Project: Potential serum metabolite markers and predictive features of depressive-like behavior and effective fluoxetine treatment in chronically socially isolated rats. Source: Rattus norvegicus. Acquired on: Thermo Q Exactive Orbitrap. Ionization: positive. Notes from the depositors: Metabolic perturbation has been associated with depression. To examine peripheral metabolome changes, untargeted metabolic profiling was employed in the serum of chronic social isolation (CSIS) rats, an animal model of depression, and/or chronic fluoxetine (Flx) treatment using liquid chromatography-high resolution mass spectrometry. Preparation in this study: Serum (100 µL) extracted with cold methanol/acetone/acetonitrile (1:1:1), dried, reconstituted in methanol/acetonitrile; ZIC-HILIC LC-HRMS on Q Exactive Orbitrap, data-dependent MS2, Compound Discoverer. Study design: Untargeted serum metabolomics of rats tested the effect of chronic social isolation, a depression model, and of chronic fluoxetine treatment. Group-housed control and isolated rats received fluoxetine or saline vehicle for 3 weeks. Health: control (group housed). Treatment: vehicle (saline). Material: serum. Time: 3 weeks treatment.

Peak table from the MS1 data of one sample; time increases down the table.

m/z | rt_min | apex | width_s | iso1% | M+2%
112.0755 | 21.19 | 3.9e4 | 314 | - | -
128.1431 | 21.19 | 2.1e4 | 188 | - | -
144.1381 | 21.19 | 1.8e4 | 116 | - | -
104.1068 | 21.24 | 1.6e6 | 53 | - | -
95.0602 | 21.24 | 1.5e6 | 23 | - | -
84.0572 | 21.24 | 3.8e5 | 46 | - | -
119.0602 | 21.24 | 2.1e4 | 264 | - | -
72.0807 | 21.35 | 1.0e6 | 13 | 9 | -
60.0559 | 21.35 | 2.3e5 | 23 | - | -
118.0860 | 21.46 | 1.2e6 | 26 | - | -
132.1017 | 21.46 | 6.5e5 | 49 | - | -
355.1537 | 21.46 | 5.8e4 | 30 | - | -
90.1041 | 21.46 | 2.3e4 | 13 | - | -
149.0707 | 21.46 | 2.2e4 | 89 | - | -
133.0856 | 21.46 | 2.1e4 | 251 | - | -
133.0631 | 21.46 | 1.9e4 | 311 | - | -
226.0893 | 21.46 | 1.8e4 | 175 | - | -
140.0105 | 21.46 | 1.7e4 | 96 | - | -
170.0921 | 21.46 | 1.7e4 | 56 | - | -
89.0707 | 21.52 | 6.9e4 | 572 | - | -
376.3198 | 21.52 | 1.7e4 | 66 | - | -
195.0873 | 21.57 | 2.1e4 | 235 | - | -
123.0910 | 21.57 | 2.0e4 | 30 | - | -
232.1116 | 21.63 | 6.7e4 | 579 | 24 | -
83.0688 | 21.68 | 6.7e4 | 49 | - | -
83.0526 | 21.74 | 7.8e4 | 46 | - | -
153.0907 | 21.74 | 2.1e4 | 89 | - | -
148.0753 | 21.74 | 1.9e4 | 261 | - | -
169.0419 | 21.74 | 1.8e4 | 102 | - | -
152.0358 | 21.74 | 1.7e4 | 36 | - | -
204.1379 | 21.74 | 1.7e4 | 36 | - | -
114.0660 | 21.79 | 4.3e5 | 46 | - | -
60.0558 | 21.79 | 3.3e5 | 60 | - | -
114.0911 | 21.79 | 3.1e5 | 126 | 9 | -
141.1132 | 21.79 | 2.7e5 | 43 | - | -
124.0391 | 21.79 | 2.0e5 | 575 | - | -
82.0480 | 21.79 | 2.0e5 | 135 | - | -
125.9857 | 21.79 | 8.7e4 | 66 | - | -
199.1800 | 21.79 | 6.0e4 | 734 | - | -
80.9478 | 21.79 | 5.4e4 | 106 | - | -
107.9666 | 21.79 | 4.1e4 | 89 | - | -
392.2863 | 21.79 | 2.0e4 | 228 | - | -
270.9768 | 21.79 | 1.9e4 | 86 | - | -
135.0025 | 21.85 | 1.2e5 | 135 | - | -
216.9223 | 21.85 | 2.4e4 | 56 | - | -
64.0159 | 21.90 | 7.8e5 | 40 | - | -
102.0548 | 21.90 | 2.5e5 | 56 | - | -
82.9448 | 21.90 | 1.9e4 | 89 | - | -
100.0791 | 21.96 | 2.8e4 | 30 | - | -
130.0496 | 21.96 | 2.0e4 | 139 | - | -
189.1707 | 22.07 | 2.6e4 | 17 | - | -
96.0571 | 22.07 | 2.2e4 | 135 | - | -
123.0908 | 22.07 | 2.0e4 | 56 | - | -
174.1347 | 22.12 | 1.5e5 | 20 | - | -
84.0573 | 22.18 | 3.5e5 | 13 | - | -
83.0400 | 22.18 | 4.2e4 | 43 | - | -
141.1132 | 22.23 | 2.5e5 | 30 | - | -
70.0651 | 22.23 | 1.1e5 | 278 | - | -
77.0700 | 22.23 | 3.8e4 | 575 | - | -
225.1956 | 22.23 | 2.3e4 | 241 | - | -
168.0765 | 22.23 | 2.2e4 | 287 | - | -
354.9306 | 22.23 | 2.1e4 | 50 | - | -
276.1952 | 22.23 | 2.0e4 | 304 | - | -
98.9840 | 22.23 | 1.9e4 | 46 | - | -
153.0325 | 22.23 | 1.8e4 | 116 | - | -
169.0967 | 22.23 | 1.7e4 | 27 | - | -
239.0891 | 22.23 | 1.7e4 | 40 | - | -
90.0548 | 22.29 | 4.7e5 | 76 | - | -
226.0115 | 22.29 | 4.1e5 | 20 | 9 | 37
188.9781 | 22.29 | 5.0e4 | 20 | - | -
185.0070 | 22.29 | 4.1e4 | 23 | - | -
112.0177 | 22.29 | 3.0e4 | 20 | - | -
255.9720 | 22.29 | 2.9e4 | 17 | - | -
236.9275 | 22.29 | 1.9e4 | 23 | - | -
211.9459 | 22.29 | 1.8e4 | 20 | - | -
188.1278 | 22.29 | 1.7e4 | 69 | - | -
104.1067 | 22.34 | 1.4e6 | 13 | - | -
184.9852 | 22.34 | 9.5e5 | 20 | 5 | 38
199.0008 | 22.34 | 8.4e5 | 20 | 8 | 38
181.0140 | 22.34 | 7.7e5 | 20 | 6 | 37
182.0218 | 22.34 | 9.0e4 | 20 | - | -
131.5333 | 22.34 | 8.7e4 | 23 | - | -
140.9954 | 22.34 | 6.4e4 | 20 | - | -
143.9806 | 22.34 | 6.3e4 | 23 | - | -
111.0200 | 22.34 | 6.3e4 | 23 | - | -
132.5309 | 22.34 | 3.5e4 | 23 | - | -
157.9738 | 22.34 | 3.2e4 | 20 | - | -
143.9582 | 22.34 | 2.9e4 | 20 | - | -
166.9985 | 22.34 | 2.8e4 | 20 | - | -
230.0047 | 22.34 | 2.1e4 | 20 | - | -
217.9787 | 22.34 | 1.7e4 | 17 | - | -
139.9876 | 22.40 | 1.5e6 | 20 | 4 | 38
90.0912 | 22.40 | 7.0e5 | 69 | - | -
132.1017 | 22.40 | 5.8e5 | 50 | - | -
320.2170 | 22.40 | 1.3e5 | 20 | - | -
83.0688 | 22.40 | 5.0e4 | 56 | - | -
156.9904 | 22.40 | 4.7e4 | 20 | - | -
215.9830 | 22.40 | 4.6e4 | 20 | - | -
184.0173 | 22.40 | 4.3e4 | 20 | - | -
202.9937 | 22.40 | 4.3e4 | 20 | - | -
98.9606 | 22.40 | 4.0e4 | 20 | - | -
125.9719 | 22.40 | 2.3e4 | 13 | - | -
238.0821 | 22.40 | 2.3e4 | 132 | - | -
164.0665 | 22.40 | 2.1e4 | 215 | - | -
153.0907 | 22.40 | 1.9e4 | 43 | - | -
252.0779 | 22.40 | 1.7e4 | 70 | - | -
115.0539 | 22.45 | 2.4e4 | 99 | - | -
166.1223 | 22.45 | 2.0e4 | 106 | - | -
210.1120 | 22.45 | 2.0e4 | 178 | - | -
153.1018 | 22.45 | 1.7e4 | 152 | - | -
114.0660 | 22.62 | 3.8e5 | 50 | - | -
230.2110 | 22.62 | 4.0e4 | 582 | - | -
163.1326 | 22.62 | 2.1e4 | 367 | - | -
149.0231 | 22.62 | 2.1e4 | 142 | - | -
414.2686 | 22.62 | 2.1e4 | 23 | - | -
242.9247 | 22.62 | 1.8e4 | 20 | - | -
149.0594 | 22.62 | 1.8e4 | 235 | - | -
167.0072 | 22.62 | 1.7e4 | 46 | - | -
251.1593 | 22.68 | 6.5e4 | 30 | - | -
199.9987 | 22.68 | 3.9e4 | 20 | - | -
122.0598 | 22.68 | 2.3e4 | 79 | - | -
83.0753 | 22.68 | 1.9e4 | 66 | - | -
140.0815 | 22.68 | 1.8e4 | 278 | - | -
189.0729 | 22.73 | 6.9e4 | 175 | - | -
185.9831 | 22.73 | 5.9e4 | 17 | - | -
83.0804 | 22.73 | 3.9e4 | 96 | - | -
123.0912 | 22.73 | 2.6e4 | 53 | - | -
140.9854 | 22.73 | 2.5e4 | 20 | - | -
134.0710 | 22.73 | 2.3e4 | 208 | - | -
300.2008 | 22.73 | 1.9e4 | 96 | - | -
155.9912 | 22.79 | 5.6e4 | 40 | - | -
155.9885 | 22.79 | 3.3e4 | 33 | - | -
61.0286 | 22.84 | 1.8e5 | 13 | - | -
169.9769 | 22.90 | 3.3e5 | 33 | - | -
238.0267 | 22.90 | 1.9e5 | 26 | - | -
97.9681 | 22.90 | 7.3e4 | 36 | - | -
372.9404 | 22.90 | 5.3e4 | 23 | - | -
83.0683 | 22.90 | 5.3e4 | 33 | - | -
402.9011 | 22.90 | 4.3e4 | 33 | - | -
215.9795 | 22.90 | 4.2e4 | 36 | - | -
312.9420 | 22.90 | 4.0e4 | 33 | - | -
301.9033 | 22.90 | 3.2e4 | 23 | - | -
151.0154 | 22.90 | 2.8e4 | 23 | - | -
174.9530 | 22.90 | 2.5e4 | 30 | - | -
250.9716 | 22.90 | 2.5e4 | 26 | - | -
211.0033 | 22.90 | 2.3e4 | 23 | - | -
167.9816 | 22.90 | 2.1e4 | 20 | - | -
171.9926 | 22.90 | 1.8e4 | 30 | - | -
75.0633 | 22.90 | 1.8e4 | 178 | - | -
224.0112 | 22.95 | 1.3e6 | 30 | 6 | -
196.0164 | 22.95 | 7.7e5 | 30 | 6 | -
180.0215 | 22.95 | 4.6e5 | 30 | - | -
180.9894 | 22.95 | 4.6e5 | 30 | 6 | 11
110.0198 | 22.95 | 4.2e5 | 33 | - | -
141.9579 | 22.95 | 3.6e5 | 30 | - | -
153.0106 | 22.95 | 3.4e5 | 33 | 5 | -
101.0789 | 22.95 | 2.2e5 | 40 | - | -
213.9824 | 22.95 | 1.0e5 | 43 | - | -
183.9851 | 22.95 | 1.0e5 | 30 | - | -
342.9300 | 22.95 | 9.4e4 | 23 | - | -
179.0137 | 22.95 | 7.1e4 | 26 | - | -
216.0062 | 22.95 | 6.7e4 | 40 | - | -
222.0159 | 22.95 | 6.7e4 | 30 | - | -
287.8881 | 22.95 | 4.4e4 | 20 | - | -
194.0211 | 22.95 | 4.3e4 | 26 | - | -
194.0371 | 22.95 | 4.1e4 | 30 | - | -
83.0802 | 22.95 | 4.0e4 | 36 | - | -
130.5331 | 22.95 | 3.8e4 | 30 | - | -
198.0320 | 22.95 | 3.7e4 | 30 | - | -
183.9816 | 22.95 | 3.2e4 | 36 | - | -
178.0262 | 22.95 | 2.9e4 | 23 | - | -
100.0722 | 22.95 | 2.9e4 | 13 | - | -
318.8858 | 22.95 | 2.6e4 | 30 | - | -
89.5064 | 22.95 | 2.4e4 | 33 | - | -
96.9602 | 22.95 | 2.3e4 | 26 | - | -
355.8751 | 22.95 | 2.3e4 | 26 | - | -
286.2369 | 22.95 | 1.7e4 | 93 | - | -
138.9950 | 23.01 | 1.3e6 | 30 | 4 | -
132.1017 | 23.01 | 5.6e5 | 36 | - | -
155.9735 | 23.01 | 2.9e5 | 33 | - | -
195.0051 | 23.01 | 2.7e5 | 26 | 9 | 13
328.9143 | 23.01 | 1.9e5 | 23 | 10 | -
128.9505 | 23.01 | 1.8e5 | 30 | - | -
113.9632 | 23.01 | 1.7e5 | 30 | - | -
111.9842 | 23.01 | 1.0e5 | 33 | - | -
129.9583 | 23.01 | 5.2e4 | 26 | - | -
182.9760 | 23.01 | 4.6e4 | 26 | - | -
199.9748 | 23.01 | 2.8e4 | 49 | - | -
109.0222 | 23.01 | 2.7e4 | 30 | - | -
141.9535 | 23.01 | 2.4e4 | 40 | - | -
215.0107 | 23.01 | 2.3e4 | 20 | - | -
153.9783 | 23.01 | 2.2e4 | 20 | - | -
345.9296 | 23.01 | 1.8e4 | 13 | - | -
146.9800 | 23.06 | 5.5e5 | 76 | - | -
84.0572 | 23.06 | 4.6e5 | 26 | - | -
194.1172 | 23.06 | 2.2e5 | 877 | - | -
157.0056 | 23.06 | 2.2e5 | 33 | - | -
137.9872 | 23.06 | 2.0e5 | 26 | - | -
152.9946 | 23.06 | 2.0e5 | 26 | - | -
201.9905 | 23.06 | 1.7e5 | 43 | - | -
209.9456 | 23.06 | 1.3e5 | 46 | - | -
75.0997 | 23.06 | 1.1e5 | 774 | - | -
136.9997 | 23.06 | 7.8e4 | 30 | - | -
172.9559 | 23.06 | 6.2e4 | 43 | - | -
331.9139 | 23.06 | 5.8e4 | 33 | - | -
83.0400 | 23.06 | 4.6e4 | 23 | - | -
139.9954 | 23.06 | 3.4e4 | 26 | - | -
110.5216 | 23.06 | 3.2e4 | 26 | - | -
155.9693 | 23.06 | 2.8e4 | 26 | - | -
216.1225 | 23.06 | 2.2e4 | 324 | - | -
241.0011 | 23.06 | 1.9e4 | 23 | - | -
416.3719 | 23.06 | 1.8e4 | 23 | - | -
125.0424 | 23.06 | 1.7e4 | 168 | - | -
61.0398 | 23.12 | 1.0e6 | 232 | - | -
102.0548 | 23.12 | 2.7e5 | 33 | 8 | -
69.0447 | 23.12 | 1.2e5 | 890 | - | -
243.0169 | 23.12 | 3.3e4 | 39 | - | -
139.9627 | 23.12 | 2.5e4 | 26 | - | -
139.1227 | 23.12 | 2.0e4 | 361 | - | -
236.9063 | 23.12 | 1.9e4 | 30 | - | -
191.9617 | 23.12 | 1.8e4 | 20 | - | -
362.1797 | 23.12 | 1.8e4 | 56 | - | -
75.0916 | 23.17 | 1.5e5 | 23 | - | -
372.3179 | 23.17 | 1.8e4 | 43 | - | -
195.1376 | 23.17 | 1.7e4 | 135 | - | -
113.0595 | 23.23 | 1.8e4 | 340 | - | -
74.0599 | 23.28 | 4.0e5 | 218 | - | -
102.0548 | 23.28 | 2.6e5 | 20 | - | -
97.0394 | 23.28 | 7.4e4 | 595 | - | -
234.9271 | 23.28 | 2.3e4 | 82 | - | -
145.0968 | 23.28 | 1.9e4 | 119 | - | -
123.0551 | 23.34 | 7.2e5 | 195 | - | -
130.1588 | 23.34 | 6.3e5 | 242 | - | -
132.1016 | 23.34 | 5.3e5 | 53 | - | -
90.0548 | 23.34 | 4.3e5 | 73 | - | -
60.0558 | 23.34 | 3.0e5 | 73 | - | -
173.0781 | 23.34 | 2.9e5 | 549 | - | -
61.0286 | 23.34 | 2.3e5 | 149 | - | -
151.0962 | 23.34 | 2.3e5 | 575 | 9 | -
72.0807 | 23.34 | 2.0e5 | 89 | - | -
250.1770 | 23.34 | 4.9e4 | 301 | - | -
213.1593 | 23.34 | 2.8e4 | 456 | - | -
238.0818 | 23.34 | 2.2e4 | 40 | - | -
208.1327 | 23.34 | 1.9e4 | 82 | - | -
144.1381 | 23.34 | 1.9e4 | 149 | - | -
256.2626 | 23.34 | 1.9e4 | 235 | - | -
191.1538 | 23.34 | 1.6e4 | 69 | - | -
84.0572 | 23.39 | 3.6e5 | 20 | - | -
84.0661 | 23.39 | 4.9e4 | 36 | - | -
112.1118 | 23.39 | 2.1e4 | 76 | - | -
210.1332 | 23.39 | 1.7e4 | 73 | - | -
83.0427 | 23.44 | 3.1e4 | 63 | - | -
64.0159 | 23.55 | 8.0e5 | 86 | - | -
384.3458 | 23.55 | 1.7e4 | 26 | - | -
124.0584 | 23.61 | 5.4e4 | 522 | - | -
90.0912 | 23.66 | 6.4e5 | 16 | - | -
84.0572 | 23.66 | 3.7e5 | 16 | - | -
114.0911 | 23.66 | 2.8e5 | 59 | - | -
102.0547 | 23.66 | 2.3e5 | 16 | - | -
122.0790 | 23.66 | 7.8e4 | 476 | - | -
371.3144 | 23.66 | 6.0e4 | 512 | - | -
236.1637 | 23.66 | 2.0e4 | 284 | - | -
83.0751 | 23.66 | 1.9e4 | 53 | - | -
140.0010 | 23.66 | 1.9e4 | 99 | - | -
149.0230 | 23.66 | 1.8e4 | 109 | - | -
98.9840 | 23.66 | 1.7e4 | 33 | - | -
393.2965 | 23.72 | 1.0e5 | 221 | - | -
195.9931 | 23.72 | 3.1e4 | 208 | - | -
165.0276 | 23.72 | 1.9e4 | 20 | - | -
84.0572 | 23.88 | 3.7e5 | 13 | - | -
104.0704 | 23.88 | 2.1e5 | 23 | - | -
100.0725 | 23.94 | 3.5e4 | 63 | - | -
119.0602 | 23.94 | 2.0e4 | 308 | - | -
154.0495 | 23.94 | 1.8e4 | 102 | - | -
90.0912 | 23.99 | 6.1e5 | 20 | - | -
102.0548 | 24.05 | 2.6e5 | 33 | - | -
249.1049 | 24.05 | 3.4e4 | 202 | - | -
132.9869 | 24.05 | 2.2e4 | 185 | - | -
216.9223 | 24.05 | 2.2e4 | 169 | - | -
238.0814 | 24.05 | 2.0e4 | 73 | - | -
106.0860 | 24.05 | 1.9e4 | 106 | - | -
126.1275 | 24.05 | 1.8e4 | 92 | - | -
134.0809 | 24.11 | 1.7e4 | 168 | - | -
132.1016 | 24.16 | 5.2e5 | 17 | - | -
84.0572 | 24.16 | 3.7e5 | 17 | - | -
83.0577 | 24.16 | 3.6e5 | 27 | - | -
82.0480 | 24.16 | 1.9e5 | 23 | - | -
204.9944 | 24.16 | 3.8e4 | 43 | - | -
190.9789 | 24.22 | 1.0e5 | 36 | - | -
192.9759 | 24.22 | 6.1e4 | 30 | - | -
228.2318 | 24.22 | 5.0e4 | 559 | - | -
206.9914 | 24.22 | 2.3e4 | 16 | - | -
270.9768 | 24.27 | 2.6e4 | 102 | - | -
130.0496 | 24.27 | 1.7e4 | 142 | - | -
194.9747 | 24.33 | 3.8e4 | 50 | - | -
158.1537 | 24.33 | 3.6e4 | 466 | - | -
84.0572 | 24.38 | 3.9e5 | 13 | - | -
141.1131 | 24.38 | 2.3e5 | 13 | - | -
304.1745 | 24.38 | 1.8e4 | 152 | - | -
123.0550 | 24.44 | 6.7e5 | 60 | - | -
135.0025 | 24.44 | 1.1e5 | 199 | - | -
269.2102 | 24.44 | 2.6e4 | 145 | - | -
134.0597 | 24.44 | 1.7e4 | 33 | - | -
79.0290 | 24.49 | 2.1e5 | 221 | - | -
212.1487 | 24.49 | 8.3e4 | 612 | - | -
83.0395 | 24.49 | 4.7e4 | 23 | - | -
83.0802 | 24.49 | 4.4e4 | 30 | - | -
118.0860 | 24.55 | 1.7e6 | 145 | - | -
110.0198 | 24.55 | 1.6e6 | 13 | - | -
196.0163 | 24.55 | 1.4e6 | 13 | - | -
139.9875 | 24.55 | 1.2e6 | 13 | - | -
180.0214 | 24.55 | 9.7e5 | 13 | - | -
180.9893 | 24.55 | 9.6e5 | 13 | - | -
181.0140 | 24.55 | 8.2e5 | 13 | - | -
181.9878 | 24.55 | 7.7e5 | 13 | - | -
141.9578 | 24.55 | 7.3e5 | 13 | - | -
153.0105 | 24.55 | 6.5e5 | 13 | - | -
169.9768 | 24.55 | 5.9e5 | 13 | - | -
155.9734 | 24.55 | 5.3e5 | 13 | - | -
195.0050 | 24.55 | 5.2e5 | 13 | - | -
226.0114 | 24.55 | 5.1e5 | 13 | - | -
141.9830 | 24.55 | 4.6e5 | 13 | - | -
157.0055 | 24.55 | 4.4e5 | 13 | - | -
200.9960 | 24.55 | 4.0e5 | 13 | - | -
137.9871 | 24.55 | 3.8e5 | 13 | - | -
186.9805 | 24.55 | 3.7e5 | 13 | - | -
130.0860 | 24.55 | 3.5e5 | 119 | - | -
103.9549 | 24.55 | 3.3e5 | 13 | - | -
128.9504 | 24.55 | 3.3e5 | 13 | - | -
113.9631 | 24.55 | 3.0e5 | 13 | - | -
238.0266 | 24.55 | 3.0e5 | 13 | - | -
152.9945 | 24.55 | 2.8e5 | 13 | - | -
196.0035 | 24.55 | 2.6e5 | 13 | - | -
82.0480 | 24.55 | 2.2e5 | 40 | - | -
228.0068 | 24.55 | 2.1e5 | 16 | - | -
209.9455 | 24.55 | 2.0e5 | 13 | - | -
111.9841 | 24.55 | 1.9e5 | 13 | - | -
213.9823 | 24.55 | 1.9e5 | 13 | - | -
239.1481 | 24.55 | 1.7e5 | 13 | - | -
97.9682 | 24.55 | 1.6e5 | 13 | - | -
183.9850 | 24.55 | 1.6e5 | 20 | - | -
136.9996 | 24.55 | 1.5e5 | 13 | - | -
105.9531 | 24.55 | 1.5e5 | 26 | - | -
222.0157 | 24.55 | 1.5e5 | 20 | - | -
172.9559 | 24.55 | 1.4e5 | 13 | - | -
153.9929 | 24.55 | 1.4e5 | 16 | - | -
147.1124 | 24.55 | 1.3e5 | 13 | - | -
179.0136 | 24.55 | 1.3e5 | 16 | - | -
354.9307 | 24.55 | 1.2e5 | 16 | - | -
175.1185 | 24.55 | 1.1e5 | 16 | - | -
155.9902 | 24.55 | 9.9e4 | 13 | - | -
204.1225 | 24.55 | 9.8e4 | 13 | - | -
223.0142 | 24.55 | 9.1e4 | 10 | - | -
137.9981 | 24.55 | 9.1e4 | 20 | - | -
256.1747 | 24.55 | 8.8e4 | 13 | - | -
183.9816 | 24.55 | 7.1e4 | 26 | - | -
222.1134 | 24.55 | 7.0e4 | 23 | - | -
132.0764 | 24.55 | 5.7e4 | 16 | - | -
300.2006 | 24.55 | 5.7e4 | 20 | - | -
496.3380 | 24.55 | 5.3e4 | 16 | - | -
344.2266 | 24.55 | 3.6e4 | 13 | - | -
223.1062 | 24.55 | 2.7e4 | 33 | - | -
178.9903 | 24.55 | 2.7e4 | 66 | - | -
388.2529 | 24.55 | 2.5e4 | 26 | - | -
167.9982 | 24.55 | 2.3e4 | 188 | - | -
243.0168 | 24.55 | 2.2e4 | 79 | - | -
372.3180 | 24.55 | 2.2e4 | 50 | - | -
115.0693 | 24.55 | 1.9e4 | 159 | - | -
100.0796 | 24.66 | 2.5e4 | 23 | - | -
238.0813 | 24.71 | 1.9e4 | 73 | - | -
114.0660 | 24.77 | 2.7e5 | 60 | - | -
123.0913 | 24.77 | 2.2e4 | 66 | - | -
392.2863 | 24.77 | 1.7e4 | 215 | - | -
193.9734 | 24.82 | 1.9e4 | 27 | - | -
60.0558 | 24.88 | 2.4e5 | 17 | - | -
83.0400 | 24.88 | 4.5e4 | 46 | - | -
96.0572 | 24.88 | 2.2e4 | 122 | - | -
223.0143 | 24.93 | 3.9e4 | 33 | - | -
182.9914 | 24.93 | 2.5e4 | 36 | - | -
179.0247 | 24.93 | 2.5e4 | 40 | - | -
104.1068 | 25.04 | 1.6e6 | 60 | - | -
123.0550 | 25.04 | 5.5e5 | 86 | - | -
60.0558 | 25.04 | 2.4e5 | 10 | - | -
133.0630 | 25.04 | 1.9e4 | 46 | - | -
140.9611 | 25.10 | 2.5e4 | 43 | - | -
83.0801 | 25.15 | 3.7e4 | 26 | - | -
100.0789 | 25.15 | 2.9e4 | 40 | - | -
83.0519 | 25.26 | 7.4e4 | 73 | - | -
84.0572 | 25.32 | 4.3e5 | 13 | - | -
90.0548 | 25.32 | 3.3e5 | 26 | - | -
88.0391 | 25.32 | 2.9e5 | 13 | - | -
60.0558 | 25.32 | 2.4e5 | 26 | - | -
118.0860 | 25.37 | 9.8e5 | 36 | - | -
90.0912 | 25.37 | 5.7e5 | 183 | - | -
125.0150 | 25.37 | 4.0e5 | 103 | - | -
141.1132 | 25.37 | 2.4e5 | 50 | - | -
88.1118 | 25.37 | 1.6e5 | 787 | - | -
128.0704 | 25.37 | 1.2e5 | 234 | - | -
83.0516 | 25.37 | 6.9e4 | 56 | - | -
83.0691 | 25.37 | 5.9e4 | 20 | - | -
